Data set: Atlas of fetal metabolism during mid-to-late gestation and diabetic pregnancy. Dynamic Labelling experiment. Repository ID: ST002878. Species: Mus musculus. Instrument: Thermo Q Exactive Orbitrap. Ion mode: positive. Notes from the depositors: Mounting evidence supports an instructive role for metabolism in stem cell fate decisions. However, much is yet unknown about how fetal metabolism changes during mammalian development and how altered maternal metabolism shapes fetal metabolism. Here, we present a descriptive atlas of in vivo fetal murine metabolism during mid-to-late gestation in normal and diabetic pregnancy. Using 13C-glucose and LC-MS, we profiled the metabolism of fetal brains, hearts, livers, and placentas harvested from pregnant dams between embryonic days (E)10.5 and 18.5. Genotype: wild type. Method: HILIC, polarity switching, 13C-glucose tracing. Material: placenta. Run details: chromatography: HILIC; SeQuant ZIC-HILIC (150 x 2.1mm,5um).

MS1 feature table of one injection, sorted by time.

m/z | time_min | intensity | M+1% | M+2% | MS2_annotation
118.0861 | 14.56 | 1.7e5 | - | - |
251.1591 | 14.56 | 1.3e5 | 26 | 13 | C10H23N2O5+
114.0913 | 14.84 | 1.3e5 | - | - |
128.9532 | 15.41 | 2.5e5 | - | - |
79.0216 | 15.41 | 1.5e5 | - | - |
88.0760 | 15.80 | 9.6e4 | - | - |
160.0752 | 15.97 | 2.0e5 | 11 | - | C10H10NO+
88.0760 | 16.08 | 1.0e5 | - | - |
118.0861 | 16.19 | 1.6e5 | - | - |
79.0216 | 16.36 | 1.4e5 | - | - |
118.0862 | 16.75 | 1.6e5 | - | - |
128.9532 | 16.80 | 2.0e5 | - | - |
114.0913 | 16.80 | 1.3e5 | - | - |
88.0760 | 17.36 | 9.9e4 | - | - |
118.0861 | 17.58 | 1.5e5 | - | - | C5H12NO2+
128.9532 | 17.75 | 1.6e5 | - | - |
88.0760 | 17.97 | 1.0e5 | - | - |
137.0705 | 18.02 | 1.8e5 | - | - |
137.0705 | 18.30 | 4.0e5 | 8 | - |
114.0913 | 18.46 | 1.3e5 | - | - |
118.0861 | 18.52 | 1.6e5 | - | - |
128.9532 | 18.52 | 1.2e5 | - | - |
88.0760 | 18.57 | 1.0e5 | - | - |
128.9532 | 18.84 | 1.3e5 | - | - |
143.0392 | 19.23 | 2.9e5 | - | - |
128.9532 | 19.23 | 1.3e5 | - | - |
88.0760 | 19.23 | 1.0e5 | - | - |
114.0913 | 19.67 | 1.2e5 | - | - |
88.0760 | 19.67 | 1.0e5 | - | - |
88.0760 | 19.83 | 1.0e5 | - | - |
118.0861 | 19.89 | 1.6e5 | - | - |
79.0216 | 20.16 | 1.7e5 | - | - |
118.0861 | 20.32 | 1.5e5 | - | - |
88.0760 | 20.49 | 9.6e4 | - | - |
118.0861 | 20.65 | 1.5e5 | - | - |
114.0913 | 20.70 | 1.2e5 | - | - |
118.0861 | 21.03 | 1.5e5 | - | - |
120.0234 | 21.08 | 1.7e5 | - | - |
114.0913 | 21.13 | 1.3e5 | - | - |
104.0707 | 21.13 | 1.0e5 | - | - | C4H10NO2+
119.0394 | 21.24 | 1.0e5 | - | - |
88.0760 | 21.41 | 1.0e5 | - | - | C4H10NO+
118.0861 | 21.57 | 1.4e5 | - | - |
239.1380 | 21.96 | 1.4e5 | - | - | C12H19N2O3+
250.0500 | 22.01 | 1.3e5 | - | - | C7H17KNO4S+
194.0840 | 22.12 | 3.1e5 | 8 | - |
114.0913 | 22.28 | 1.1e5 | - | - |
446.8445 | 22.88 | 1.3e5 | 4 | - |
234.0762 | 22.99 | 1.0e6 | 7 | 4 |
405.1978 | 22.99 | 1.8e5 | 21 | - |
383.2159 | 22.99 | 1.2e5 | 21 | - |
365.2055 | 22.99 | 1.1e5 | 19 | - |
212.0323 | 22.99 | 1.1e5 | 6 | - |
353.2055 | 22.99 | 8.5e4 | 19 | - |
276.1947 | 23.04 | 1.3e6 | 18 | - | C17H26NO2+
149.0229 | 23.04 | 6.7e5 | 9 | - |
172.1326 | 23.04 | 3.2e5 | 10 | - | C9H18NO2+
228.1950 | 23.04 | 3.1e5 | 12 | - |
316.1869 | 23.04 | 2.6e5 | 15 | - |
230.2470 | 23.04 | 2.3e5 | - | - |
290.2677 | 23.04 | 2.2e5 | - | - |
109.1012 | 23.04 | 1.8e5 | 7 | - |
155.1062 | 23.04 | 1.5e5 | 10 | - |
275.2570 | 23.04 | 1.3e5 | - | - |
234.1843 | 23.04 | 9.6e4 | - | - |
279.1579 | 23.04 | 9.4e4 | - | - |
220.1324 | 23.04 | 8.8e4 | - | - |
163.0748 | 23.04 | 8.7e4 | - | - |
258.2781 | 23.10 | 2.1e5 | 16 | - |
313.1420 | 23.10 | 1.6e5 | 21 | - |
205.0853 | 23.10 | 1.4e5 | 13 | - |
91.0545 | 23.10 | 9.9e4 | - | - |
237.1952 | 23.10 | 9.8e4 | 15 | - |
140.9710 | 23.10 | 8.6e4 | - | - |
338.3402 | 23.15 | 9.0e5 | 23 | - | FA 22:1 amide, C22H43NO [M+H]+
279.0922 | 23.15 | 8.2e5 | 18 | - |
256.2625 | 23.15 | 2.1e5 | 16 | - | C16H34NO+
114.0913 | 23.15 | 1.4e5 | - | - |
88.0760 | 23.21 | 1.3e5 | 6 | - | C4H10NO+
95.0606 | 23.21 | 8.2e4 | - | - |
202.1795 | 23.26 | 1.6e5 | 11 | - |
118.0862 | 23.32 | 1.3e5 | - | - |
663.4511 | 23.32 | 1.2e5 | 48 | 11 |
128.9532 | 23.49 | 5.1e6 | - | - |
113.1154 | 23.78 | 2.1e5 | - | - |
118.0861 | 24.81 | 1.4e5 | - | - |
79.0216 | 24.87 | 1.1e5 | - | - |
113.1154 | 25.50 | 3.5e5 | - | - |
79.0216 | 25.90 | 1.1e5 | - | - |
79.0216 | 26.08 | 1.1e5 | - | - |
114.0913 | 26.37 | 1.3e5 | - | - |
118.0861 | 26.53 | 1.4e5 | - | - |
114.0912 | 26.59 | 1.3e5 | - | - |
88.0760 | 26.59 | 9.0e4 | - | - |
128.9482 | 26.82 | 8.2e4 | - | - |
88.0759 | 26.93 | 8.8e4 | - | - |
88.0759 | 27.10 | 8.7e4 | - | - |
113.1154 | 27.39 | 3.6e5 | - | - |
118.0861 | 27.61 | 1.5e5 | - | - |
95.0857 | 27.61 | 8.4e4 | - | - | C7H11+
88.0760 | 27.73 | 8.8e4 | - | - |
